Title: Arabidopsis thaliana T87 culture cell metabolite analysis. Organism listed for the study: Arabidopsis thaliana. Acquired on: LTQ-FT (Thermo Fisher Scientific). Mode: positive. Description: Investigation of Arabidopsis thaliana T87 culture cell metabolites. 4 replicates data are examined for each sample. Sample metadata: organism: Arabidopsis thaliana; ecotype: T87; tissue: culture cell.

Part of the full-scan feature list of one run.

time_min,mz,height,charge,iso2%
13.09,250.209,6.6e3,-,-
13.11,207.159,9.0e3,-,-
13.15,436.343,5.6e3,-,-
13.17,284.098,1.1e4,-,-
13.20,266.232,3.8e4,-,-
13.26,250.209,7.1e3,-,-
13.26,360.150,6.5e3,-,-
13.26,287.162,5.6e3,-,-
13.29,223.462,5.3e3,-,-
13.31,287.095,1.4e4,-,-
13.31,223.462,7.2e3,-,-
13.31,207.160,6.2e3,-,-
13.33,295.267,1.2e4,-,-
13.33,953.427,8.5e3,-,-
13.34,327.119,7.3e3,-,-
13.36,286.089,2.4e4,-,-
13.39,288.108,7.6e3,-,-
13.43,271.188,1.8e4,-,-
13.48,284.096,1.6e4,-,-
13.48,567.191,1.4e4,-,-
13.48,224.185,9.6e3,-,-
13.51,252.217,2.1e4,-,-
13.51,250.209,5.6e3,-,-
13.54,306.100,1.3e4,-,-
13.54,223.465,5.6e3,-,-
13.56,360.150,7.8e3,-,-
13.58,295.267,1.3e4,-,-
13.59,416.119,1.0e4,-,-
13.59,250.209,6.6e3,-,-
13.61,249.209,3.5e3,-,-
13.64,436.343,5.8e3,-,-
13.65,416.119,1.0e4,-,-
13.65,267.236,7.4e3,-,-
13.69,271.188,1.5e4,-,-
13.70,391.284,1.0e4,-,-
13.76,342.136,1.3e4,-,-
13.76,207.159,7.6e3,-,-
13.80,360.151,6.4e3,-,-
13.81,271.188,1.8e4,-,-
13.81,224.185,9.4e3,-,-
13.84,287.162,5.7e3,-,-
13.84,249.214,3.0e3,-,-
13.86,266.235,4.9e3,-,-
13.87,302.087,8.1e3,-,-
13.91,223.465,5.5e3,-,-
13.94,295.267,1.4e4,-,-
13.95,286.091,1.1e4,-,-
13.98,286.092,1.6e4,-,-
13.98,207.159,6.0e3,-,-
13.98,324.207,5.7e3,-,-
13.98,538.136,4.8e3,-,-
13.98,267.236,4.4e3,-,-
14.08,224.185,8.2e3,-,-
14.08,360.150,5.1e3,-,-
14.11,251.150,1.6e4,-,-
14.11,416.142,7.8e3,-,-
14.13,269.063,4.4e3,-,-
14.14,251.150,1.8e4,-,-
14.17,224.185,1.1e4,-,-
14.17,207.159,7.7e3,-,-
14.19,436.342,6.3e3,-,-
14.21,295.267,1.1e4,-,-
14.24,271.188,1.3e4,-,-
14.25,267.235,6.9e3,-,-
14.28,286.091,3.1e4,-,-
14.30,252.217,2.4e4,-,-
14.30,300.107,7.5e3,-,-
14.33,250.210,8.3e3,-,-
14.35,271.188,1.7e4,-,-
14.35,295.267,1.1e4,-,-
14.35,287.095,1.0e4,-,-
14.35,250.209,9.4e3,-,-
14.36,286.089,2.5e4,-,-
14.36,436.343,1.0e4,-,-
14.36,327.118,6.4e3,-,-
14.38,448.146,3.0e4,-,-
14.38,267.236,9.1e3,-,-
14.44,300.108,7.8e3,-,-
14.44,223.470,6.0e3,-,-
14.47,295.267,1.3e4,-,-
14.50,266.233,2.6e4,-,-
14.52,294.266,7.2e3,-,-
14.53,360.150,6.1e3,-,-
14.61,493.205,1.8e4,-,-
14.66,688.157,1.5e4,-,-
14.66,436.343,6.3e3,-,-
14.69,207.158,8.1e3,-,-
14.71,266.232,4.2e4,1,-
14.71,224.185,1.1e4,-,-
14.71,247.128,7.7e3,-,-
14.72,224.072,9.1e3,-,-
14.72,223.471,5.6e3,-,-
14.74,448.137,2.1e4,1,-
14.74,295.268,1.2e4,-,-
14.74,224.073,8.8e3,-,-
14.74,470.127,7.8e3,-,-
14.75,224.071,4.6e3,-,-
14.77,295.263,3.1e3,-,-
14.80,396.190,1.4e4,-,-
14.82,271.188,2.2e4,-,-
